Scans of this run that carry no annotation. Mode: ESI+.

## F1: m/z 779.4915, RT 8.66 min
779.4903:100
551.2809:7
286.2436:5
777.4860:5
285.2417:5
301.2096:5
561.4440:4
467.2620:3
469.2828:3
553.2975:3
117.0726:3
495.2524:3
468.2735:3
496.2598:3
555.2845:3
682.4344:3
554.3516:2
552.2837:2
777.4177:2
554.3043:2
775.4622:2
439.3442:2
480.3823:2
276.2094:2
479.3777:2
269.1719:2
578.4570:2

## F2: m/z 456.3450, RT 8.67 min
456.3438:100
454.3387:5
454.2818:4

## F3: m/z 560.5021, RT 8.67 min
301.2126:100
302.2151:37
560.5008:25
303.2163:5

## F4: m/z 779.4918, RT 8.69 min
779.4896:100
551.2869:11
553.2988:8
495.2502:7
285.2415:7
301.2166:5
497.2712:5
439.3429:5
777.4604:5
287.2425:5
374.1852:4
498.2812:4
600.3862:4
194.1250:4
173.1124:4
580.4830:4
479.3650:3
724.5109:3
127.0420:3
554.2993:3
269.1724:3
155.1059:3
467.2563:3
480.3871:3
552.2902:3
777.4105:2

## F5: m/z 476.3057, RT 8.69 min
476.3058:100
248.0953:35
182.0501:20
231.0671:12
266.1073:10
205.0548:10
249.1006:9
194.0525:8
175.0953:8
250.0970:7
219.0703:7
233.0708:6
164.0666:5
183.0511:5
474.3512:4
216.0467:4
100.1118:4
474.3209:4
221.0807:4
133.1002:4
161.0928:3
185.0762:3
460.3869:3
247.1560:3
201.0944:3

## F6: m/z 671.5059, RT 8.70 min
671.5057:100
668.4655:15
669.4249:15
155.0927:9
668.4051:8
337.1024:7
395.2679:7
191.1089:5

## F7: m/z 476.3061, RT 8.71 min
476.3052:100
248.0962:46
231.0705:23
182.0497:20
200.0917:10
205.0554:9
249.0984:9
266.1092:9
250.0936:8
216.0473:7
232.0731:7
233.0705:5
134.0445:5
175.1007:5
194.0502:5
183.0534:4
181.0528:4
165.0221:3
148.0837:3
184.0485:3
206.0536:2
185.0791:2
201.0986:2
158.0719:2
267.1095:2
474.3593:2
473.3454:2
109.1005:2

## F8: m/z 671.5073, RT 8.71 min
671.5053:100
669.4292:10
408.2223:8
669.5117:7
173.1374:6
173.0868:5
404.1321:5

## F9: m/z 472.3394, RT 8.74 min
472.3393:100
126.0912:29
248.0948:22
231.0697:15
98.0960:14
182.0507:12
410.3008:8
205.0540:8
470.3239:7
175.0940:6
315.2279:5

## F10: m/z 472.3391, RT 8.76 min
472.3383:100
126.0908:24
127.0921:8
98.0953:8
470.3644:4
128.1050:4
205.0553:3
99.0989:3

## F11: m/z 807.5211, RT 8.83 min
807.5209:100
805.5049:39
333.2043:18
410.3011:16
497.3120:10
323.1884:7
424.3102:6
551.2802:5
635.3958:5
411.3054:5

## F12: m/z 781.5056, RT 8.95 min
781.5050:100
410.3001:12
779.4863:7
285.2382:7
275.2028:6
269.1758:6
553.2922:6
145.0470:5
479.3741:5
603.4636:5
550.2698:4
554.3069:4
397.3191:4
287.2572:3
286.2401:3
311.2583:3

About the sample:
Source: Cyanobacteria
MS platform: maXis
Study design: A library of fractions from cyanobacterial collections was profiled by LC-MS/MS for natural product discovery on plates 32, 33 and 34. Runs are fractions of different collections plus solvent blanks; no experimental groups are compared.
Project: Cyanobacteria Plate 32 33 34
Keywords: cyanobacterial extracts
MassIVE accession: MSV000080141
